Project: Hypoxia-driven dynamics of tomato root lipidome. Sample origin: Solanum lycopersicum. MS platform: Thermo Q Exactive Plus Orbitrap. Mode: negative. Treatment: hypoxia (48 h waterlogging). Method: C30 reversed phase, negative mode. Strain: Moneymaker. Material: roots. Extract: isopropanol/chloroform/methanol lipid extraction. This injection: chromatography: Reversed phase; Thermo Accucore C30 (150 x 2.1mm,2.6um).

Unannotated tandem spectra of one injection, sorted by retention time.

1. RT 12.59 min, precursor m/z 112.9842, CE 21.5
picco 68.994: 100
picco 112.984: 10

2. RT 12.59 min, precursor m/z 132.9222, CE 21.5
picco 100.932: 6
picco 115.919: 100
picco 116.920: 3
picco 132.922: 19

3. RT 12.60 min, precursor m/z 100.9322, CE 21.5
picco 57.033: 1
picco 100.932: 100

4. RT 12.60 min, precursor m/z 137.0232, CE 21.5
picco 70.901: 84
picco 84.030: 15
picco 93.033: 100
picco 137.023: 89

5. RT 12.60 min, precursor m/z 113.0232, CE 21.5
picco 68.994: 100

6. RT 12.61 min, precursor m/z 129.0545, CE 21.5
picco 85.028: 100
picco 129.055: 47

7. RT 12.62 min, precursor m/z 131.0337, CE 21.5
picco 65.992: 13
picco 85.064: 35
picco 87.044: 100
picco 101.069: 15
picco 113.925: 99
picco 131.034: 53

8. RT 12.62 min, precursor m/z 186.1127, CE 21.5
picco 53.904: 4
picco 98.897: 4
picco 125.096: 78
picco 142.094: 5
picco 142.897: 9
picco 158.892: 15
picco 186.113: 100

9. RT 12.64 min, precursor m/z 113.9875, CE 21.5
picco 68.994: 100
picco 69.965: 7
picco 69.998: 80
picco 70.028: 7
picco 97.930: 28
picco 113.988: 20

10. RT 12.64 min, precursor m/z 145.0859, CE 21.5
picco 83.049: 9
picco 99.924: 3
picco 100.932: 42
picco 101.060: 11
picco 101.932: 5
picco 115.919: 100
picco 116.920: 11
picco 116.927: 3
picco 127.039: 2
picco 145.086: 6

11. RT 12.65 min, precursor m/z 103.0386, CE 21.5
picco 57.033: 100
picco 59.049: 25
picco 77.022: 10
picco 103.039: 34

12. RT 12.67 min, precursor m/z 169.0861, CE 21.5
picco 54.005: 5
picco 70.035: 26
picco 70.040: 27
picco 97.064: 7
picco 100.926: 5
picco 102.954: 5
picco 125.059: 12
picco 125.096: 100
picco 126.099: 6
picco 169.086: 43

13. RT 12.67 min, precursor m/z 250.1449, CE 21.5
picco 62.053: 2
picco 71.053: 6
picco 71.057: 5
picco 98.986: 2
picco 134.006: 2
picco 187.904: 3
picco 198.237: 2
picco 226.804: 2
picco 250.145: 100

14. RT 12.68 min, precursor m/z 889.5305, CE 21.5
picco 68.994: 17
picco 110.060: 2
picco 112.984: 100
picco 429.104: 2
picco 481.588: 2

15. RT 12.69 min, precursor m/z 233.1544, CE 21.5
picco 70.881: 3
picco 70.885: 2
picco 97.064: 1
picco 159.065: 2
picco 188.941: 2
picco 233.154: 100

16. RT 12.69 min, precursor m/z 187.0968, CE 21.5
picco 56.940: 2
picco 59.012: 2
picco 125.096: 51
picco 142.897: 6
picco 143.898: 8
picco 151.077: 2
picco 158.892: 10
picco 159.893: 11
picco 169.086: 2
picco 187.097: 100

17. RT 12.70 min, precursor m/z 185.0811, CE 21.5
picco 68.907: 10
picco 125.095: 21
picco 140.899: 54
picco 141.091: 100
picco 156.894: 96
picco 185.082: 60

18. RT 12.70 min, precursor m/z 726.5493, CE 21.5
picco 59.012: 28
picco 71.012: 21
picco 87.007: 2
picco 89.023: 44
picco 101.023: 32
picco 113.023: 13
picco 119.034: 33
picco 131.033: 4
picco 143.034: 9
picco 149.044: 3
picco 161.044: 4
picco 179.055: 16
picco 271.228: 4
picco 296.260: 3
picco 360.799: 1
picco 368.944: 1
picco 378.204: 1
picco 412.131: 1
picco 546.489: 56
picco 564.500: 26
picco 680.629: 1
picco 726.553: 100

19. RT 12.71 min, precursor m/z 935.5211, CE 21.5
picco 68.987: 44
picco 68.991: 13
picco 100.932: 22
picco 115.919: 56
picco 158.974: 100
picco 332.223: 2
picco 492.253: 2
picco 575.988: 2
picco 689.245: 2

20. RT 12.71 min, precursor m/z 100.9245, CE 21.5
picco 99.924: 32
picco 100.903: 1
picco 100.925: 24
picco 100.932: 100
picco 101.023: 1
picco 101.059: 1

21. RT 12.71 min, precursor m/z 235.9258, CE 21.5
picco 91.930: 16
picco 103.919: 31
picco 137.930: 13
picco 148.907: 12
picco 174.008: 23
picco 176.024: 85
picco 178.040: 100
picco 210.783: 12
picco 219.118: 15
picco 219.140: 27

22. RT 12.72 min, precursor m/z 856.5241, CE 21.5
picco 100.932: 15
picco 115.919: 43
picco 158.974: 100

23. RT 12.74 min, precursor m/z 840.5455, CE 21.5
picco 68.994: 9
picco 112.984: 100
picco 219.102: 3

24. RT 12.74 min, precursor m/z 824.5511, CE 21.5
picco 63.087: 14
picco 88.064: 14
picco 96.959: 18
picco 277.217: 58
picco 278.220: 61
picco 279.231: 100
picco 280.236: 72
picco 281.239: 41
picco 522.184: 19
picco 526.237: 16
picco 762.062: 15
picco 764.527: 19
picco 764.765: 15

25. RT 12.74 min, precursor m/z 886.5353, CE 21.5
picco 100.932: 16
picco 115.919: 42
picco 158.974: 100

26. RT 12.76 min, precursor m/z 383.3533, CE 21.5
picco 337.348: 1
picco 383.353: 100

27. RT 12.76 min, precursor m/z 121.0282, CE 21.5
picco 70.095: 3
picco 94.028: 8
picco 102.131: 3
picco 121.028: 100

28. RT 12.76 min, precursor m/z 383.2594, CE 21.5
picco 383.260: 17
picco 383.353: 100

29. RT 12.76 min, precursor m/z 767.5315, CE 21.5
picco 255.233: 15
picco 277.217: 20
picco 278.220: 13
picco 279.201: 2
picco 279.233: 72
picco 279.264: 2
picco 280.236: 27
picco 280.264: 2
picco 281.249: 18
picco 282.252: 12
picco 503.303: 1
picco 504.313: 2
picco 505.313: 3
picco 511.292: 7
picco 544.354: 2
picco 767.535: 100

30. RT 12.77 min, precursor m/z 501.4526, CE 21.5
picco 67.058: 87
picco 216.163: 100
picco 235.738: 92
